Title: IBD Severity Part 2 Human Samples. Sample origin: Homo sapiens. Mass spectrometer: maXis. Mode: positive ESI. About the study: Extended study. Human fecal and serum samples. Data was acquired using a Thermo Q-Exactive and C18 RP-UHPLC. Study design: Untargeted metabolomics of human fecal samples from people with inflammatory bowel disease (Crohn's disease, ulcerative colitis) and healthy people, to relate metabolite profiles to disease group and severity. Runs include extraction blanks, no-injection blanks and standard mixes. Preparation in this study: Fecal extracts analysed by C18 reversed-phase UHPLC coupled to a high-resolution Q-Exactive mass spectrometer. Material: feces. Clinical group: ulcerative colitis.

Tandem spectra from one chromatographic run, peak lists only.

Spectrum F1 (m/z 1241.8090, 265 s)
(407.278,0.04)
(408.283,0.01)
(429.261,0.98)
(430.264,0.24)
(431.267,0.04)
(447.270,0.03)
(629.388,0.45)
(629.890,0.35)
(630.391,0.18)
(630.891,0.06)
(631.388,0.02)
(631.887,0.01)
(832.525,0.01)
(833.521,0.01)
(835.533,1.00)
(836.536,0.55)
(837.540,0.15)
(838.540,0.03)

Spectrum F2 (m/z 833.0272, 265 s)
(389.267,0.01)
(407.278,0.10)
(408.283,0.03)
(424.305,0.02)
(429.261,1.00)
(430.264,0.20)
(431.267,0.03)
(447.270,0.03)
(629.388,0.23)
(629.891,0.17)
(630.391,0.08)
(630.892,0.03)
(631.391,0.01)

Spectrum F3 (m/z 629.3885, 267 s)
(303.170,0.02)
(307.244,0.03)
(325.150,0.02)
(325.251,0.04)
(329.145,0.07)
(335.235,0.02)
(353.247,0.16)
(354.248,0.04)
(371.258,0.15)
(372.261,0.07)
(389.269,0.17)
(390.272,0.10)
(407.278,0.10)
(408.238,0.04)
(408.744,0.03)
(417.247,0.18)
(417.747,0.09)
(418.252,0.04)
(425.244,0.19)
(425.745,0.10)
(426.251,1.00)
(426.755,0.46)
(427.254,0.15)
(427.751,0.03)
(428.247,0.03)
(429.260,0.02)
(434.247,0.15)
(434.752,0.07)
(435.256,0.07)
(435.753,0.02)
(442.250,0.02)
(620.383,0.08)
(620.884,0.05)
(621.381,0.02)
(627.314,0.04)
(629.389,0.59)

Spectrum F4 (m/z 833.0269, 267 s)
(389.269,0.02)
(407.279,0.08)
(408.283,0.02)
(424.304,0.02)
(427.244,0.17)
(428.248,0.04)
(429.261,1.00)
(430.264,0.22)
(431.267,0.03)
(447.272,0.03)
(628.378,0.04)
(628.883,0.04)
(629.387,0.14)
(629.890,0.10)
(630.393,0.04)
(630.893,0.01)

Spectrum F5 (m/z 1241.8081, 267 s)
(389.270,0.01)
(407.279,0.04)
(427.245,0.09)
(428.256,0.02)
(429.260,1.00)
(430.263,0.28)
(431.266,0.07)
(447.272,0.03)
(628.381,0.03)
(628.882,0.03)
(629.388,0.17)
(629.891,0.11)
(630.387,0.07)
(630.896,0.01)
(631.385,0.02)
(833.413,0.01)
(833.511,0.08)
(834.521,0.05)
(835.417,0.01)
(835.534,0.89)
(836.535,0.46)
(837.539,0.14)
(838.545,0.03)
(839.426,0.01)
(841.428,0.03)
(842.432,0.01)
(857.513,0.01)

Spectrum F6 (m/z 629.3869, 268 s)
(303.163,0.12)
(304.171,0.09)
(325.151,0.18)
(329.145,0.77)
(330.146,0.08)
(341.251,0.10)
(353.247,0.18)
(371.262,0.13)
(387.248,0.26)
(389.261,0.16)
(416.238,0.17)
(416.744,0.10)
(417.243,0.10)
(424.235,0.22)
(424.743,0.19)
(425.243,1.00)
(425.744,0.56)
(426.251,0.36)
(426.751,0.17)
(427.248,0.11)
(433.243,0.20)
(433.736,0.09)
(434.249,0.55)
(434.750,0.38)
(435.256,0.25)
(442.248,1.00)
(442.747,0.81)
(443.250,0.40)
(444.243,0.09)
(461.217,0.10)
(626.370,0.16)
(626.871,0.09)
(627.314,0.10)
(627.376,0.34)
(627.874,0.27)
(629.384,0.37)

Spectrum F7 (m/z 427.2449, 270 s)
(86.097,0.04)
(105.069,0.04)
(107.084,0.05)
(121.100,0.05)
(133.100,0.05)
(135.114,0.05)
(166.083,0.06)
(167.083,0.04)
(180.101,0.08)
(181.099,0.03)
(201.164,0.04)
(213.114,0.04)
(216.986,0.03)
(253.195,0.08)
(255.221,0.04)
(257.156,0.04)
(276.762,0.04)
(279.082,0.04)
(283.254,0.04)
(302.135,0.06)
(325.152,0.04)
(336.244,0.04)
(353.243,0.07)
(360.077,0.04)
(371.252,0.05)
(427.243,1.00)

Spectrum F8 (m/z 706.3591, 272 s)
(167.069,0.03)
(180.102,0.05)
(297.172,0.03)
(299.140,0.08)
(301.148,0.03)
(303.174,0.07)
(310.128,0.03)
(353.247,0.03)
(418.140,0.04)
(429.265,0.05)
(430.263,0.03)
(435.265,0.03)
(441.198,0.04)
(445.224,0.08)
(446.231,0.04)
(451.250,0.04)
(453.523,0.03)
(455.178,0.04)
(456.216,0.06)
(456.242,0.11)
(458.207,0.87)
(459.210,0.36)
(460.215,0.09)
(498.235,0.03)
(530.209,0.03)
(580.296,0.04)
(582.283,0.21)
(583.293,0.06)
(584.285,0.04)
(585.243,0.03)
(591.315,0.05)
(596.318,0.03)
(645.011,0.05)
(703.310,0.04)
(704.409,0.08)
(706.361,1.00)

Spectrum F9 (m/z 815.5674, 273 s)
(241.193,0.01)
(245.152,0.01)
(319.240,0.01)
(335.236,0.02)
(337.251,0.05)
(338.256,0.01)
(353.247,0.07)
(354.250,0.02)
(355.262,1.00)
(356.266,0.25)
(357.269,0.03)
(369.242,0.02)
(371.257,0.11)
(372.261,0.03)
(373.273,0.61)
(374.276,0.15)
(375.280,0.02)
(387.253,0.07)
(388.256,0.02)
(389.266,0.02)
(391.283,0.08)
(392.287,0.02)
(405.263,0.03)

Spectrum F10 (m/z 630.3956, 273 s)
(245.153,0.02)
(325.154,0.01)
(329.146,0.02)
(337.255,0.04)
(355.262,1.00)
(356.266,0.25)
(357.270,0.04)
(373.273,0.42)
(374.276,0.11)
(375.282,0.01)
(391.281,0.04)
(409.251,0.02)
(410.259,0.02)
(418.253,0.06)
(418.755,0.02)
(419.260,0.04)
(426.251,0.13)
(426.754,0.06)
(427.259,0.12)
(427.762,0.07)
(428.266,0.06)
(428.765,0.03)
(429.261,0.01)
(437.270,0.02)
(445.228,0.02)
(447.241,0.04)
(448.246,0.01)
(463.236,0.05)
(464.241,0.01)
(465.250,0.03)
(481.247,0.02)
(483.258,0.02)
(614.398,0.01)
(614.904,0.02)
(623.401,0.03)
(623.904,0.02)

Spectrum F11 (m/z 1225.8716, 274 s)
(355.263,0.27)
(356.266,0.08)
(373.273,0.88)
(374.276,0.23)
(375.279,0.04)
(391.284,0.36)
(392.287,0.09)
(393.292,0.01)
(409.294,0.02)
(763.552,0.01)
(781.563,0.05)
(782.565,0.03)
(797.558,0.01)
(799.573,0.26)
(800.576,0.13)
(801.578,0.04)
(815.566,0.05)
(816.573,0.03)
(817.583,1.00)
(818.587,0.53)
(819.589,0.14)
(820.592,0.02)

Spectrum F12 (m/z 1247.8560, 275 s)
(355.263,0.04)
(356.266,0.01)
(373.274,0.08)
(374.275,0.01)
(391.284,0.02)
(429.260,0.12)
(430.265,0.04)
(431.276,0.71)
(432.280,0.18)
(433.284,0.03)
(449.286,0.10)
(450.289,0.03)
(631.405,0.04)
(631.908,0.04)
(632.413,0.25)
(632.913,0.18)
(633.414,0.08)
(633.916,0.03)
(634.412,0.01)
(799.568,0.01)
(817.582,0.05)
(818.588,0.03)
(819.593,0.01)
(836.557,0.04)
(837.058,0.05)
(837.553,0.07)
(838.556,0.03)
(839.565,1.00)
(840.569,0.54)
(841.571,0.16)
(842.573,0.03)
(855.529,0.06)
(856.537,0.03)

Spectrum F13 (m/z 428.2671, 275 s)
(131.084,0.02)
(133.100,0.02)
(135.116,0.01)
(145.098,0.02)
(147.115,0.03)
(159.116,0.02)
(161.130,0.02)
(167.105,0.02)
(173.131,0.02)
(189.162,0.02)
(199.147,0.02)
(207.135,0.03)
(213.162,0.04)
(221.153,0.01)
(227.142,0.02)
(227.176,0.02)
(241.196,0.03)
(245.153,0.04)
(247.169,0.01)
(261.178,0.01)
(273.192,0.01)
(299.200,0.01)
(309.259,0.01)
(319.239,0.05)
(320.245,0.01)
(337.251,0.09)
(338.253,0.02)
(355.262,1.00)
(356.266,0.25)
(357.271,0.03)
(373.273,0.13)
(374.276,0.04)
(393.214,0.01)
(411.221,0.08)
(412.227,0.02)
(428.266,0.02)

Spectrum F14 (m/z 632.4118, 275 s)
(337.251,0.04)
(338.255,0.02)
(355.262,1.00)
(356.266,0.28)
(357.270,0.04)
(373.273,0.45)
(374.277,0.13)
(375.279,0.01)
(391.283,0.04)
(392.286,0.01)
(409.248,0.01)
(410.255,0.02)
(410.759,0.02)
(418.253,0.02)
(418.755,0.01)
(419.260,0.04)
(419.763,0.02)
(426.252,0.02)
(426.753,0.01)
(427.260,0.04)
(427.761,0.02)
(428.268,0.06)
(428.769,0.03)
(429.227,0.02)
(447.242,0.04)
(463.238,0.02)
(465.251,0.05)
(466.262,0.01)
(483.261,0.03)
(605.390,0.01)
(614.401,0.02)
(614.901,0.01)
(615.406,0.02)
(623.404,0.02)
(623.905,0.02)
(632.413,0.05)

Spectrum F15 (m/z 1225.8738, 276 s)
(355.263,0.29)
(356.265,0.07)
(373.273,1.00)
(374.276,0.28)
(375.281,0.04)
(391.284,0.34)
(392.288,0.10)
(393.291,0.02)
(407.280,0.03)
(409.295,0.03)
(411.143,0.01)
(781.560,0.06)
(782.567,0.02)
(799.573,0.28)
(800.577,0.14)
(801.579,0.04)
(815.567,0.02)
(816.570,0.01)
(817.583,0.85)
(818.587,0.44)
(819.589,0.13)
(820.591,0.03)

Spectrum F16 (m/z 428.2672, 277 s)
(93.068,0.02)
(135.115,0.02)
(147.115,0.02)
(159.117,0.04)
(161.132,0.03)
(173.130,0.03)
(181.122,0.02)
(199.146,0.02)
(205.124,0.02)
(207.135,0.04)
(213.162,0.04)
(225.164,0.02)
(227.144,0.02)
(227.179,0.04)
(241.195,0.03)
(245.149,0.04)
(247.166,0.02)
(261.184,0.03)
(317.226,0.02)
(319.240,0.03)
(335.236,0.03)
(337.251,0.08)
(338.252,0.02)
(353.247,0.07)
(355.262,1.00)
(356.265,0.26)
(357.272,0.06)
(371.257,0.09)
(372.257,0.02)
(373.274,0.14)
(374.273,0.04)
(389.265,0.03)
(393.212,0.03)
(411.224,0.11)
(412.224,0.06)
(428.266,0.05)

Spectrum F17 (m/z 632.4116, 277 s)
(327.133,0.03)
(335.238,0.03)
(337.253,0.05)
(353.247,0.10)
(355.263,1.00)
(356.267,0.28)
(357.270,0.04)
(371.258,0.25)
(372.261,0.08)
(373.273,0.45)
(374.274,0.10)
(375.284,0.03)
(389.268,0.29)
(390.274,0.07)
(391.284,0.04)
(407.279,0.12)
(408.284,0.03)
(409.249,0.03)
(409.747,0.04)
(418.253,0.06)
(419.766,0.03)
(426.254,0.02)
(427.262,0.05)
(427.759,0.05)
(428.265,0.05)
(428.768,0.03)
(447.241,0.04)
(448.249,0.02)
(465.255,0.04)
(483.264,0.04)
(613.380,0.02)
(614.902,0.02)
(622.399,0.03)
(629.287,0.02)
(630.390,0.03)
(632.411,0.04)

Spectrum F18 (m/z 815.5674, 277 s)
(245.153,0.01)
(325.253,0.02)
(335.236,0.05)
(336.240,0.01)
(337.251,0.03)
(353.247,0.25)
(354.251,0.06)
(355.262,0.56)
(356.266,0.13)
(357.268,0.02)
(371.258,0.70)
(372.261,0.18)
(373.273,0.42)
(374.276,0.10)
(375.280,0.01)
(387.252,0.03)
(389.268,1.00)
(390.271,0.30)
(391.280,0.08)
(392.285,0.02)
(405.262,0.02)
(407.279,0.66)
(408.282,0.16)
(409.286,0.03)

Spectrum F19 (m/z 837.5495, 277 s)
(353.246,0.02)
(355.263,0.04)
(356.266,0.01)
(371.257,0.05)
(372.263,0.02)
(373.272,0.03)
(389.268,0.05)
(390.272,0.02)
(407.277,0.03)
(427.246,0.12)
(428.248,0.04)
(429.261,1.00)
(430.264,0.26)
(431.276,0.51)
(432.280,0.13)
(433.282,0.02)
(447.272,0.21)
(448.274,0.05)
(449.287,0.09)
(450.288,0.02)
(835.511,0.01)
(837.544,0.01)

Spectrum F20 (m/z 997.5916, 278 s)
(464.219,0.03)
(465.225,0.02)
(466.232,0.01)
(589.302,1.00)
(590.305,0.40)
(591.313,0.17)
(592.319,0.04)
(593.325,0.01)

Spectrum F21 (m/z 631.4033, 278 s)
(229.157,0.03)
(245.153,0.03)
(325.150,0.04)
(327.131,0.04)
(335.236,0.10)
(353.247,0.37)
(354.249,0.09)
(355.264,0.34)
(356.268,0.08)
(371.257,0.87)
(372.261,0.23)
(373.273,0.17)
(374.271,0.05)
(389.268,1.00)
(390.269,0.25)
(391.274,0.03)
(407.232,0.03)
(407.278,0.38)
(408.284,0.08)
(408.746,0.02)
(416.231,0.02)
(417.241,0.06)
(425.241,0.12)
(425.746,0.05)
(426.257,0.06)
(427.214,0.03)
(427.251,0.03)
(429.259,0.04)
(434.741,0.02)
(445.230,0.02)
(447.241,0.03)
(463.230,0.03)
(620.376,0.05)
(628.373,0.04)
(629.292,0.05)
(629.380,0.02)

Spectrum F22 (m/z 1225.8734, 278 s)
(291.164,0.06)
(355.260,0.16)
(356.264,0.13)
(371.259,0.13)
(373.271,1.00)
(374.275,0.33)
(387.249,0.05)
(389.269,0.17)
(390.270,0.06)
(391.284,0.30)
(392.283,0.08)
(405.263,0.29)
(406.274,0.10)
(407.280,0.44)
(408.276,0.09)
(409.288,0.06)
(411.145,0.32)
(412.150,0.11)
(413.143,0.16)
(427.250,0.08)
(589.299,0.15)
(611.283,0.07)
(612.279,0.07)
(797.552,0.16)
(798.550,0.15)
(799.566,0.17)
(800.580,0.06)
(801.591,0.05)
(813.549,0.11)
(814.555,0.08)
(815.562,0.21)
(816.569,0.13)
(817.580,0.36)
(818.588,0.12)
(819.429,0.05)
(821.440,0.06)

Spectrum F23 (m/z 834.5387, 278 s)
(371.257,0.04)
(372.261,0.01)
(389.267,0.08)
(390.272,0.02)
(405.263,0.01)
(407.278,0.08)
(408.281,0.03)
(424.308,0.01)
(427.245,1.00)
(428.249,0.25)
(429.260,0.66)
(430.264,0.15)
(431.275,0.14)
(432.279,0.02)
(445.253,0.04)
(447.271,0.14)
(448.274,0.04)
(449.285,0.03)
(627.373,0.02)
(627.875,0.03)
(628.379,0.05)
(628.880,0.04)
(629.384,0.05)
(629.889,0.03)
(630.393,0.02)
(630.898,0.01)
(831.505,0.02)
(832.504,0.01)

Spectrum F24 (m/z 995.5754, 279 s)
(464.218,0.03)
(465.228,0.03)
(589.302,1.00)
(590.305,0.36)
(591.313,0.17)
(592.320,0.03)

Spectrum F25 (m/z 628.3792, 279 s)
(323.231,0.06)
(325.154,0.07)
(335.238,0.08)
(351.230,0.09)
(353.248,0.37)
(354.251,0.09)
(355.263,0.38)
(369.245,0.12)
(371.257,1.00)
(372.260,0.17)
(373.271,0.15)
(387.252,0.13)
(389.269,0.98)
(390.270,0.17)
(405.260,0.07)
(407.279,0.28)
(408.283,0.09)
(415.233,0.06)
(416.237,0.16)
(416.735,0.06)
(424.237,0.35)
(424.740,0.20)
(425.243,0.24)
(425.748,0.13)
(427.238,0.13)
(433.242,0.70)
(433.741,0.31)
(434.243,0.12)
(434.745,0.06)
(442.248,0.14)
(442.751,0.09)
(618.365,0.07)
(619.876,0.07)
(626.365,0.34)
(626.867,0.20)
(628.373,0.14)

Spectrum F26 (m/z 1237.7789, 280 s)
(371.264,0.01)
(405.263,0.07)
(406.266,0.02)
(407.278,0.03)
(422.291,0.06)
(423.295,0.02)
(424.302,0.01)
(426.316,0.02)
(427.246,1.00)
(428.248,0.27)
(429.254,0.11)
(430.259,0.02)
(431.276,0.01)
(445.257,0.05)
(446.259,0.01)
(447.273,0.02)
(589.313,0.02)
(590.299,0.01)
(626.363,0.13)
(626.867,0.09)
(627.372,0.06)
(627.876,0.06)
(628.380,0.06)
(628.881,0.04)
(629.380,0.01)
(629.871,0.01)
(830.998,0.01)
(831.405,0.03)
(831.502,0.84)
(832.508,0.42)
(833.514,0.28)
(834.520,0.09)
(835.533,0.15)
(836.534,0.07)
(837.554,0.02)

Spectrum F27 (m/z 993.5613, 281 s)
(389.266,0.04)
(396.464,0.03)
(427.242,0.02)
(464.219,0.03)
(468.210,0.04)
(585.250,0.03)
(589.301,1.00)
(590.201,0.03)
(590.302,0.40)
(591.221,0.04)
(591.316,0.16)
(592.241,0.02)
(592.328,0.07)
(593.332,0.03)
(731.579,0.03)
(961.938,0.02)

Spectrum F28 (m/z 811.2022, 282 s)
(106.028,0.17)
(107.033,0.01)
(124.033,0.01)
(229.067,0.01)
(337.082,0.01)
(351.237,0.01)
(355.259,0.01)
(369.239,0.02)
(371.259,0.01)
(373.272,0.03)
(374.273,0.01)
(387.252,0.10)
(388.256,0.02)
(389.266,0.01)
(391.284,0.01)
(405.262,0.14)
(406.102,0.03)
(406.268,0.03)
(407.277,0.03)
(460.115,0.04)
(565.131,0.03)
(566.143,0.01)
(583.146,0.01)
(588.222,0.01)
(663.602,0.01)
(688.167,0.11)
(689.174,0.05)
(690.172,0.01)
(811.201,1.00)

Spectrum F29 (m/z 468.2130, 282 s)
(124.078,0.06)
(130.065,0.05)
(180.101,0.08)
(181.101,0.06)
(193.121,0.06)
(211.153,0.06)
(223.145,0.05)
(227.118,0.12)
(271.108,0.23)
(272.114,0.13)
(273.125,0.07)
(285.123,0.06)
(287.139,0.27)
(288.143,0.11)
(299.136,0.16)
(300.138,0.06)
(301.145,0.05)
(331.126,0.12)
(335.160,0.05)
(343.130,0.18)
(343.170,0.06)
(344.131,0.08)
(355.264,0.07)
(390.178,0.11)
(391.176,0.16)
(395.188,0.05)
(406.174,0.06)
(408.193,0.65)
(409.191,0.20)
(427.245,1.00)
(428.248,0.26)
(429.251,0.08)
(431.215,0.07)
(431.284,0.06)
(461.229,0.08)
(468.210,0.47)

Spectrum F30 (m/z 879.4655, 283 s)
(301.151,0.02)
(303.167,0.03)
(357.272,0.02)
(465.233,0.03)
(469.226,0.02)
(475.221,0.02)
(513.207,0.01)
(519.185,0.02)
(587.285,0.02)
(588.283,0.02)
(589.282,0.02)
(591.317,0.03)
(630.273,0.01)
(631.314,0.18)
(632.314,0.11)
(633.322,0.04)
(754.380,0.02)
(755.384,0.04)
(768.995,0.01)
(812.199,0.03)
(876.447,0.02)
(877.453,0.03)
(879.467,1.00)
